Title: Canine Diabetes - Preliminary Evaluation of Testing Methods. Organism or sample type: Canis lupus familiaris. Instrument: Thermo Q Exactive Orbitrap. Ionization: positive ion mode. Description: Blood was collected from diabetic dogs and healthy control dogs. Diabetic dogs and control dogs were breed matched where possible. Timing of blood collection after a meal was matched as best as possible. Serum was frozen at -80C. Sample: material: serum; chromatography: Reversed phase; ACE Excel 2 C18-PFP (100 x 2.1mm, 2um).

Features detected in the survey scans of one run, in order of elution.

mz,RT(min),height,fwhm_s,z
148.061,8.05,2.1e5,2,-
132.102,8.05,8.1e5,2,1
200.106,8.05,2.4e5,2,1
156.565,8.05,2.2e5,2,2
293.190,8.05,1.9e5,4,-
149.023,8.06,2.7e5,13,1
83.517,8.08,1.9e5,4,-
278.157,8.09,3.2e5,2,1
269.135,8.09,1.8e5,2,1
245.185,8.09,2.5e5,2,1
160.096,8.09,6.5e5,2,1
140.552,8.09,3.5e5,2,-
114.091,8.09,2.4e5,3,1
192.105,8.09,1.8e5,2,-
79.018,8.10,4.3e5,3,-
520.332,8.10,3.7e5,2,1
236.131,8.10,4.7e5,2,1
146.093,8.10,3.8e5,2,-
173.107,8.11,2.5e5,2,-
169.052,8.11,2.2e5,2,-
316.211,8.11,2.0e5,2,1
130.065,8.11,1.7e5,2,-
171.091,8.11,4.8e5,2,1
79.018,8.11,4.4e5,1,-
229.100,8.11,2.1e5,2,-
124.076,8.11,1.8e5,2,-
169.076,8.11,3.4e5,2,-
97.514,8.12,3.4e5,142,-
329.156,8.12,3.0e5,2,1
89.507,8.12,1.2e6,2,-
278.113,8.12,2.1e5,10,-
90.507,8.13,1.7e5,4,-
83.517,8.13,1.9e5,1,-
166.086,8.15,3.0e5,2,1
83.517,8.15,2.2e5,3,-
82.022,8.15,5.4e5,3,-
169.086,8.15,2.8e5,5,1
249.243,8.15,2.0e5,25,-
89.507,8.16,1.2e6,2,-
186.018,8.16,1.8e5,35,-
749.381,8.16,1.8e5,2,1
263.114,8.16,2.2e5,2,3
82.022,8.18,5.0e5,1,-
383.918,8.18,2.1e5,2,2
747.857,8.18,4.3e5,2,2
239.138,8.18,2.5e5,2,1
276.126,8.19,3.5e5,2,1
83.517,8.20,1.9e5,4,-
82.022,8.20,5.1e5,3,-
79.018,8.20,4.0e5,1,-
248.221,8.20,3.0e5,2,1
267.120,8.20,2.9e5,2,1
102.007,8.21,2.2e5,3,-
564.358,8.21,2.0e5,2,1
272.185,8.21,1.8e5,2,-
236.131,8.21,5.7e5,2,1
234.058,8.21,2.9e5,2,1
79.018,8.22,3.8e5,1,-
155.546,8.23,7.3e5,2,2
210.109,8.23,5.2e5,2,1
188.128,8.23,5.1e5,2,1
193.086,8.23,1.0e6,2,2
253.085,8.23,9.7e5,2,1
136.052,8.23,5.6e5,2,-
385.163,8.23,5.0e5,2,1
170.117,8.23,4.6e5,2,-
391.181,8.23,4.3e5,1,1
259.102,8.23,1.8e5,2,-
139.571,8.24,6.5e5,2,-
127.046,8.24,6.2e5,2,-
145.057,8.24,4.3e5,2,-
202.091,8.24,4.2e5,1,2
218.076,8.24,4.0e5,2,-
294.112,8.24,3.0e5,2,-
269.057,8.24,2.7e5,2,-
79.018,8.24,4.2e5,3,-
254.174,8.25,2.9e5,2,1
263.138,8.25,2.1e5,2,-
82.022,8.26,4.7e5,2,-
137.031,8.27,9.3e5,2,-
146.036,8.27,4.8e5,2,-
178.057,8.27,2.9e5,2,2
91.054,8.27,2.4e5,2,-
76.039,8.27,2.2e5,3,-
229.100,8.28,6.0e5,2,1
334.016,8.28,3.8e5,4,1
83.517,8.28,2.0e5,3,-
79.018,8.29,3.4e5,1,-
134.060,8.29,2.7e5,4,1
252.086,8.29,4.2e5,2,-
302.195,8.30,2.0e5,2,1
95.044,8.30,2.1e5,5,-
342.248,8.30,1.8e5,3,1
83.517,8.31,2.1e5,1,-
279.133,8.31,1.7e5,2,1
334.139,8.31,2.0e5,2,1
89.507,8.32,1.3e6,7,-
99.014,8.32,3.0e5,93,-
320.152,8.32,2.7e5,2,1
192.101,8.32,2.2e5,2,1
